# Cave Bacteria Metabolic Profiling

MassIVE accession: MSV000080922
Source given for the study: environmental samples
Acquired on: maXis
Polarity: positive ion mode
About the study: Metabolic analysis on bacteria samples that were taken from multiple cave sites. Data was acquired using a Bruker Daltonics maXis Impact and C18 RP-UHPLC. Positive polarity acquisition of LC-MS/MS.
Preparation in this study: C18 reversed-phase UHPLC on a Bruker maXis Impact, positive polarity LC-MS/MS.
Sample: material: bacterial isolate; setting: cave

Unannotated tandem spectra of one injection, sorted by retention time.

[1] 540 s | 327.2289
(93.070,13); (95.085,12); (97.101,15); (111.045,13); (194.110,13); (197.105,13); (215.903,12); (256.266,17); (257.263,12); (327.229,100)

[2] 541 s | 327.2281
(95.083,10); (105.072,11); (119.086,10); (126.967,10); (131.054,10); (132.096,10); (141.012,12); (175.150,16); (211.110,15); (327.228,100)

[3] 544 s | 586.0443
(110.075,15); (254.104,12); (301.135,14); (349.262,12); (393.968,16); (413.979,17); (475.993,27); (558.015,100); (559.013,23); (586.042,39)

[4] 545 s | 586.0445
(226.982,13); (239.150,12); (349.976,15); (413.973,21); (455.983,30); (475.989,13); (558.013,100); (558.084,15); (559.002,14); (586.043,47)

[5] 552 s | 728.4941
(108.087,12); (117.090,12); (164.008,18); (175.132,25); (186.125,12); (207.994,10); (389.244,20); (447.289,15); (726.489,11); (728.489,100)

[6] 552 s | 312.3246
(88.078,9); (102.090,13); (105.072,10); (114.096,9); (116.109,14); (126.091,12); (233.226,9); (284.291,10); (310.308,34); (312.324,100)

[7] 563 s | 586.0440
(100.091,11); (219.151,12); (254.132,15); (289.997,12); (331.973,11); (421.247,13); (475.991,20); (558.013,100); (559.018,17); (586.045,23)

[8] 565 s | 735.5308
(87.044,41); (99.082,53); (108.085,47); (115.075,37); (117.091,100); (175.129,62); (204.156,33); (233.173,58); (380.236,27); (679.444,24)

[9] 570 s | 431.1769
(91.054,2); (150.058,2); (194.997,3); (415.146,10); (416.146,6); (417.155,3); (429.240,3); (429.277,2); (429.321,3); (431.176,100)

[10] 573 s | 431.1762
(101.068,10); (114.094,9); (124.099,10); (180.975,12); (201.126,12); (391.280,13); (415.146,16); (416.145,21); (429.324,10); (431.179,100)

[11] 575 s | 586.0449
(219.169,17); (305.188,17); (352.944,11); (393.967,16); (455.981,11); (475.992,16); (558.018,100); (559.016,15); (560.014,11); (586.044,61)

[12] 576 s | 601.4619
(149.054,1); (165.133,1); (245.044,1); (279.220,1); (301.139,1); (413.261,1); (428.405,1); (475.983,1); (558.016,2); (601.462,100)

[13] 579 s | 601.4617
(117.090,5); (177.049,4); (207.175,4); (215.114,5); (259.208,5); (323.253,5); (558.013,13); (560.838,6); (599.489,5); (601.461,100)

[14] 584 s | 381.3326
(67.031,12); (95.086,13); (99.044,11); (127.095,13); (144.068,12); (171.117,13); (293.181,13); (339.229,14); (340.359,16); (381.332,100)

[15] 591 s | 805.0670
(157.124,50); (175.132,83); (186.124,60); (389.249,100); (447.289,76); (448.290,83); (505.332,88); (561.352,50); (563.373,64); (621.417,82)

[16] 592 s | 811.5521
(233.174,23); (279.230,66); (339.287,100); (340.291,24); (353.267,65); (354.273,20); (389.246,18); (563.374,20); (617.509,78); (618.512,32)

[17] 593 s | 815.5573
(279.232,7); (313.196,6); (339.287,7); (340.293,6); (505.332,10); (563.375,10); (617.517,6); (618.518,9); (737.503,6); (815.554,100)

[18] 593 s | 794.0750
(99.082,35); (108.086,100); (115.076,47); (117.091,41); (157.121,21); (175.131,64); (233.171,44); (313.272,50); (497.301,28); (539.316,35)

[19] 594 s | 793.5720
(87.044,32); (108.086,100); (115.076,72); (117.092,69); (157.121,30); (175.133,69); (233.173,28); (313.272,39); (337.269,26); (498.309,25)

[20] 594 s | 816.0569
(117.091,11); (175.129,10); (186.121,12); (337.270,11); (339.287,8); (389.251,8); (447.294,10); (601.517,8); (814.548,8); (816.058,100)

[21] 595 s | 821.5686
(99.083,4); (175.135,4); (233.181,4); (297.001,5); (523.317,11); (524.323,5); (539.315,5); (540.321,6); (817.549,6); (821.569,100)

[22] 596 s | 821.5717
(313.267,3); (523.322,9); (523.465,3); (524.336,6); (537.503,3); (539.314,8); (695.430,3); (817.555,4); (819.559,6); (821.569,100)

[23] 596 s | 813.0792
(115.075,51); (186.118,89); (279.233,44); (339.285,42); (447.291,100); (467.306,50); (505.333,62); (563.371,45); (621.418,53); (795.540,54)

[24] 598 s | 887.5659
(127.043,2); (128.049,3); (349.124,3); (380.325,2); (402.802,2); (426.317,2); (482.039,3); (725.518,2); (726.523,3); (887.566,100)

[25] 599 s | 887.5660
(109.097,2); (126.019,2); (340.293,2); (369.257,3); (370.266,2); (387.264,2); (388.282,2); (725.515,5); (877.544,2); (887.567,100)

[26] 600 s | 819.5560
(109.070,4); (175.135,4); (296.998,4); (523.328,5); (524.322,5); (537.299,9); (815.550,4); (816.051,6); (816.561,7); (819.555,100)

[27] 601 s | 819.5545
(117.091,5); (319.229,6); (523.319,6); (524.326,7); (537.298,6); (538.302,4); (618.518,4); (816.036,5); (816.555,6); (819.556,100)

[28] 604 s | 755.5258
(121.101,18); (297.241,51); (311.256,73); (312.263,27); (313.272,17); (325.271,86); (339.287,62); (554.378,18); (561.485,100); (562.483,27)

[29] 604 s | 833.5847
(99.078,45); (117.091,86); (175.137,59); (233.173,62); (389.251,92); (447.290,75); (505.329,48); (563.373,74); (621.411,66); (679.455,100)

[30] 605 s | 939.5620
(97.099,7); (198.843,8); (233.172,7); (326.272,10); (371.278,7); (495.250,8); (554.866,7); (777.509,24); (778.516,8); (939.559,100)

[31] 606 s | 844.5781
(117.089,5); (186.124,6); (233.174,6); (291.219,5); (389.251,8); (447.289,9); (505.334,5); (621.414,7); (679.462,5); (844.577,100)

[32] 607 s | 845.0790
(117.091,7); (157.120,5); (186.125,7); (389.251,7); (447.289,9); (505.329,7); (621.411,6); (737.492,6); (843.572,8); (845.077,100)

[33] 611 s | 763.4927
(144.082,19); (438.293,21); (447.284,17); (495.249,18); (509.268,22); (551.790,18); (554.864,21); (587.468,20); (737.489,27); (763.491,100)

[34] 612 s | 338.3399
(64.976,25); (95.085,23); (98.069,39); (102.093,23); (109.066,38); (136.117,23); (195.141,30); (200.202,29); (256.256,30); (338.340,100)

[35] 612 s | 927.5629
(285.240,4); (550.487,4); (645.302,4); (765.507,13); (766.509,14); (767.510,6); (844.571,10); (845.081,12); (845.581,3); (927.561,100)

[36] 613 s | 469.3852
(81.071,7); (120.077,6); (181.992,6); (206.155,7); (217.093,6); (413.973,6); (425.375,7); (466.528,7); (467.530,8); (469.384,100)

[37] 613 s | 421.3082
(121.108,2); (137.064,2); (149.029,2); (309.184,10); (310.187,5); (321.145,2); (365.243,33); (366.249,12); (367.247,5); (421.309,100)

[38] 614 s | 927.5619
(311.249,4); (313.270,4); (319.069,3); (339.289,7); (550.486,3); (575.499,3); (671.314,4); (765.508,22); (766.511,9); (927.562,100)

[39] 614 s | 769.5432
(135.116,9); (237.222,10); (265.251,7); (311.256,100); (312.260,28); (325.271,16); (339.288,92); (340.290,20); (575.500,50); (576.503,21)

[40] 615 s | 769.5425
(219.209,7); (237.220,8); (265.251,7); (311.257,100); (312.260,22); (325.272,14); (339.287,95); (340.291,19); (575.501,45); (576.504,19)

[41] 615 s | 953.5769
(312.262,5); (313.269,3); (339.287,3); (509.269,4); (575.502,4); (615.493,4); (791.523,30); (792.529,10); (793.524,4); (953.576,100)

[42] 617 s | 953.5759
(312.259,3); (339.286,4); (340.294,3); (509.269,3); (577.510,2); (671.322,3); (791.522,18); (792.529,13); (793.529,5); (953.576,100)

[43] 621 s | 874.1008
(313.196,5); (389.254,6); (447.292,5); (505.335,8); (563.373,6); (621.413,6); (679.458,5); (737.493,6); (872.597,8); (874.099,100)

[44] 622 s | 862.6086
(117.092,72); (157.104,39); (175.134,62); (186.124,51); (233.173,56); (389.251,50); (447.292,100); (563.375,45); (621.412,72); (737.497,57)

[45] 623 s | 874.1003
(186.125,7); (339.290,5); (389.252,9); (447.292,6); (505.330,7); (563.375,6); (679.457,7); (795.538,6); (872.590,8); (874.100,100)

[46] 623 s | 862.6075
(108.088,49); (115.075,57); (117.090,100); (175.132,83); (389.249,70); (447.290,73); (505.332,64); (563.372,67); (621.415,60); (679.458,65)

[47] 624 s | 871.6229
(117.091,73); (175.132,62); (233.174,52); (389.249,71); (447.293,78); (505.330,100); (621.419,69); (679.459,49); (680.453,51); (737.504,49)

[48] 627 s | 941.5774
(101.060,2); (299.261,4); (497.271,6); (564.502,4); (659.322,4); (779.524,15); (780.528,8); (781.534,3); (874.625,2); (941.578,100)

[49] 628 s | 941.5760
(299.257,5); (339.292,4); (497.275,5); (563.508,3); (565.514,3); (659.315,4); (779.521,21); (780.524,15); (781.533,3); (941.578,100)

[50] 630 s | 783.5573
(141.017,7); (251.236,14); (265.251,9); (325.273,100); (326.276,18); (339.287,91); (340.292,24); (589.516,35); (590.521,20); (591.524,6)

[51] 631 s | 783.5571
(141.017,5); (247.239,5); (251.235,6); (265.253,11); (325.272,100); (326.276,21); (339.288,69); (340.291,18); (589.515,40); (590.521,15)

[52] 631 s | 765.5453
(119.085,39); (141.018,36); (151.149,27); (233.227,27); (265.251,21); (273.192,19); (325.271,100); (339.284,45); (483.294,25); (589.507,25)

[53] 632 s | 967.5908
(327.286,3); (338.185,3); (340.286,5); (525.269,3); (685.323,5); (699.359,4); (805.534,18); (806.543,4); (807.549,3); (967.593,100)

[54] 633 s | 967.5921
(325.267,4); (339.286,5); (340.292,4); (361.071,4); (537.305,5); (685.339,4); (699.355,4); (805.541,10); (806.539,11); (967.592,100)

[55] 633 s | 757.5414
(95.086,39); (299.256,100); (300.261,34); (313.272,83); (325.272,58); (339.291,48); (525.344,34); (563.499,79); (564.507,60); (755.453,38)

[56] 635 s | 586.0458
(152.075,14); (168.006,13); (267.941,14); (287.945,13); (393.972,15); (455.986,12); (476.000,30); (558.015,100); (559.023,22); (586.044,37)

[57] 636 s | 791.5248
(217.035,2); (311.257,2); (509.270,10); (510.272,5); (537.304,10); (538.312,4); (615.496,5); (616.498,3); (788.556,1); (791.525,100)

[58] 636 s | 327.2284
(98.073,12); (100.076,12); (114.130,12); (149.024,12); (217.886,15); (220.870,12); (268.181,12); (283.170,13); (298.123,12); (327.228,100)

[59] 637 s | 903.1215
(157.123,10); (186.123,10); (505.335,11); (563.369,15); (621.418,10); (622.418,9); (795.545,10); (853.577,10); (901.610,11); (903.121,100)

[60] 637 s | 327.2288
(210.880,18); (215.886,15); (228.890,15); (230.872,17); (233.902,27); (235.898,15); (251.922,21); (256.887,18); (325.213,29); (327.228,100)

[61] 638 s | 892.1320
(115.074,71); (117.091,77); (175.134,75); (233.176,100); (389.255,90); (447.292,94); (505.335,79); (621.420,54); (737.496,52); (795.531,55)

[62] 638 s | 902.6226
(175.133,11); (186.123,7); (233.172,8); (447.293,10); (563.375,9); (621.414,13); (737.497,12); (795.533,10); (853.585,8); (902.618,100)

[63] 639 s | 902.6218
(117.090,8); (175.133,9); (389.248,8); (447.291,10); (505.331,9); (563.372,9); (679.457,8); (795.540,7); (853.584,7); (902.621,100)

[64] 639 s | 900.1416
(117.090,93); (157.120,50); (175.132,78); (389.248,100); (447.291,53); (505.333,93); (621.415,43); (679.459,65); (737.497,69); (795.542,55)

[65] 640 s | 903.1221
(117.092,7); (186.122,6); (447.294,8); (505.335,12); (563.373,7); (621.419,7); (679.457,10); (737.496,8); (795.538,6); (903.122,100)

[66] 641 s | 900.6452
(117.092,67); (175.134,97); (186.123,93); (389.249,82); (447.293,96); (505.334,100); (563.377,62); (622.418,66); (679.459,74); (737.499,61)

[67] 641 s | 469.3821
(85.067,9); (109.099,10); (145.101,8); (154.965,7); (158.982,9); (187.047,7); (422.261,7); (463.962,7); (467.403,8); (469.385,100)

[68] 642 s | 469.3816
(88.115,7); (146.994,10); (159.120,6); (171.001,7); (215.147,6); (228.194,7); (287.174,14); (361.187,6); (466.533,10); (469.385,100)

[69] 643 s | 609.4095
(117.091,38); (282.274,43); (327.337,29); (409.262,35); (438.292,32); (447.295,46); (467.308,36); (505.335,29); (563.376,32); (609.416,100)

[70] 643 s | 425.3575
(118.084,11); (142.090,11); (157.031,10); (189.002,14); (189.165,10); (243.093,11); (328.240,10); (337.166,11); (365.351,10); (425.358,100)

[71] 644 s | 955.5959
(157.100,5); (175.132,4); (483.289,5); (511.292,9); (537.299,5); (577.516,5); (673.340,6); (793.534,28); (794.548,8); (955.591,100)

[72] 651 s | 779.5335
(339.286,19); (495.287,13); (496.292,13); (497.267,12); (498.277,21); (523.329,13); (524.330,11); (589.507,21); (777.548,100); (779.529,84)

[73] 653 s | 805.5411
(340.298,6); (479.295,4); (495.293,5); (523.285,18); (524.289,11); (537.303,5); (538.314,4); (629.514,5); (630.512,6); (805.542,100)

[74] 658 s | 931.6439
(117.091,11); (389.249,9); (447.293,7); (621.415,9); (622.414,7); (679.459,9); (737.501,12); (795.543,8); (853.581,8); (931.645,100)

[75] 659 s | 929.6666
(117.091,93); (175.134,79); (186.124,68); (389.253,88); (563.375,96); (621.421,100); (679.458,93); (737.499,87); (795.540,75); (853.585,62)

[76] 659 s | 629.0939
(232.109,18); (244.172,13); (380.743,16); (389.255,16); (438.283,12); (447.289,26); (467.317,17); (505.334,15); (563.383,14); (629.093,100)

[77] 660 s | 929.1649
(175.131,100); (186.126,59); (233.175,55); (447.291,57); (505.333,75); (563.371,74); (679.459,95); (737.503,81); (795.550,60); (853.590,68)

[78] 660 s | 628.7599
(389.248,15); (409.270,12); (438.297,10); (447.288,11); (467.319,8); (467.810,10); (505.328,14); (563.371,14); (621.420,10); (628.758,100)

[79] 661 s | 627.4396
(117.092,57); (133.087,50); (175.134,50); (331.207,64); (380.242,47); (389.251,76); (438.789,53); (447.293,64); (467.312,59); (624.035,100)

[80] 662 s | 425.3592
(116.974,28); (139.999,16); (170.996,21); (173.013,21); (181.053,16); (184.987,15); (187.005,19); (189.005,18); (195.067,16); (425.360,100)

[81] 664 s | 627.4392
(117.092,46); (313.198,29); (327.236,28); (380.241,49); (389.250,48); (409.263,37); (505.337,42); (621.420,48); (624.034,100); (624.621,30)

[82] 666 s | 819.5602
(95.052,7); (213.068,5); (239.247,6); (257.041,5); (339.291,11); (498.284,5); (509.305,8); (537.303,21); (612.498,6); (819.557,100)

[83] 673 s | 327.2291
(115.964,26); (215.888,41); (220.869,31); (230.886,18); (233.900,33); (235.894,20); (238.878,42); (243.884,38); (261.896,18); (327.231,100)

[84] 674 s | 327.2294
(116.974,18); (210.885,18); (215.890,39); (233.901,21); (238.882,31); (243.887,30); (251.908,16); (262.897,16); (325.216,14); (327.230,100)

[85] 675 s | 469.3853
(48.975,11); (136.124,13); (151.068,11); (154.993,12); (193.015,14); (195.000,12); (245.070,15); (406.330,11); (466.537,14); (469.385,100)

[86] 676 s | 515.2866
(95.015,15); (176.976,12); (193.845,11); (199.023,12); (256.261,25); (283.269,13); (293.022,12); (337.167,12); (512.493,13); (513.411,100)

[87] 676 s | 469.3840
(101.076,15); (156.984,15); (174.987,17); (187.012,13); (187.045,11); (189.010,12); (287.170,12); (292.124,11); (337.167,23); (469.385,100)

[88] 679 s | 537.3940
(95.086,9); (98.072,8); (140.984,10); (178.986,8); (185.013,12); (188.971,11); (255.005,8); (279.002,8); (535.325,27); (537.394,100)

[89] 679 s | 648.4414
(371.241,13); (389.251,18); (438.287,17); (447.284,13); (467.309,14); (524.335,12); (563.371,14); (622.423,12); (646.490,13); (648.441,100)

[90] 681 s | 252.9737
(97.955,11); (98.959,8); (115.965,100); (117.960,38); (133.974,30); (134.946,8); (135.976,8); (150.985,8); (163.119,8); (239.083,9)

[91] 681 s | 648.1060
(255.157,10); (351.231,15); (389.250,16); (409.278,12); (447.290,16); (496.326,14); (505.332,16); (621.413,12); (645.492,19); (648.105,100)

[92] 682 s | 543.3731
(162.936,44); (164.930,37); (180.946,83); (218.997,100); (233.008,68); (256.260,34); (329.105,100); (331.108,64); (509.149,51); (543.377,51)

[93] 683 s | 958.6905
(87.044,59); (157.121,67); (175.134,80); (447.291,79); (563.381,80); (679.462,98); (737.505,81); (795.543,100); (853.574,71); (911.626,62)

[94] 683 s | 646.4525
(351.727,44); (409.267,69); (409.761,54); (438.283,100); (447.291,89); (467.808,71); (496.323,59); (496.824,46); (563.370,44); (621.411,42)

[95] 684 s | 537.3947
(152.970,2); (173.136,2); (236.245,2); (256.267,2); (265.270,2); (369.209,3); (409.193,2); (426.800,3); (535.323,13); (537.395,100)

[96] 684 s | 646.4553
(371.237,57); (389.250,74); (409.266,60); (438.289,100); (447.292,94); (467.309,90); (496.352,57); (505.332,68); (563.378,97); (621.417,70)

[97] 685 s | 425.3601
(116.988,25); (142.921,17); (145.051,18); (158.996,26); (160.955,16); (174.994,22); (185.012,18); (189.004,40); (199.002,21); (425.360,100)

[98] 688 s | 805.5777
(123.123,10); (145.046,9); (264.187,11); (313.273,8); (314.276,11); (315.066,9); (339.303,9); (523.333,11); (524.334,8); (805.579,100)

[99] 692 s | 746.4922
(84.046,13); (439.205,15); (495.266,96); (496.268,19); (551.328,83); (552.332,41); (607.390,100); (608.396,54); (663.456,62); (664.458,62)

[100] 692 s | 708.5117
(439.202,22); (495.267,78); (496.267,28); (551.329,72); (552.330,23); (607.392,100); (608.394,36); (663.455,72); (664.454,42); (665.462,21)
